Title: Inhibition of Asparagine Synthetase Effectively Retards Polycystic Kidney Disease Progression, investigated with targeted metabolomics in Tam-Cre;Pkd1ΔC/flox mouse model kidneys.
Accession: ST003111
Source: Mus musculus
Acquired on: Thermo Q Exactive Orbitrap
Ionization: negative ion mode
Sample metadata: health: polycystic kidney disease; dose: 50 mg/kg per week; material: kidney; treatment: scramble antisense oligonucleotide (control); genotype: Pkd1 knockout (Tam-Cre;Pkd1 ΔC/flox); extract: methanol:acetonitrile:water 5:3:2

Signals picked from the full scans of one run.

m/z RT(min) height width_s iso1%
866.464 3.58 6.0e4 5 -
465.307 3.58 5.9e4 2 -
724.520 3.58 5.9e4 5 -
426.188 3.58 5.9e4 5 -
126.965 3.59 5.8e5 3 -
301.129 3.59 6.2e4 6 -
570.466 3.60 9.2e4 7 -
273.075 3.60 8.0e4 14 -
106.041 3.60 4.7e5 1 -
201.957 3.61 3.2e5 2 -
80.917 3.61 5.8e5 12 -
344.175 3.61 1.3e5 9 -
202.970 3.61 5.9e4 15 -
367.269 3.62 1.3e5 5 -
136.863 3.62 1.2e5 2 -
218.852 3.62 7.4e4 9 -
70.816 3.62 7.1e4 2 -
97.328 3.62 5.7e4 3 -
156.945 3.62 5.9e5 6 -
107.923 3.62 9.9e4 5 -
571.326 3.62 8.3e4 5 -
126.965 3.63 7.0e5 7 -
383.190 3.63 9.6e4 3 -
116.035 3.63 6.6e4 4 -
155.866 3.63 6.3e4 8 -
319.241 3.64 4.9e5 4 26
589.469 3.64 4.8e5 4 45
161.914 3.64 2.2e5 28 -
70.816 3.64 1.2e5 3 -
330.273 3.64 7.3e4 3 -
441.263 3.64 7.0e4 8 -
134.035 3.64 6.2e4 4 -
215.051 3.64 6.0e4 5 -
420.153 3.64 6.0e4 3 -
567.536 3.64 6.3e5 3 42
135.895 3.64 5.1e5 11 -
757.657 3.64 4.1e5 4 69
68.174 3.64 1.3e5 4 -
345.168 3.64 7.0e4 14 -
523.349 3.64 2.2e5 4 29
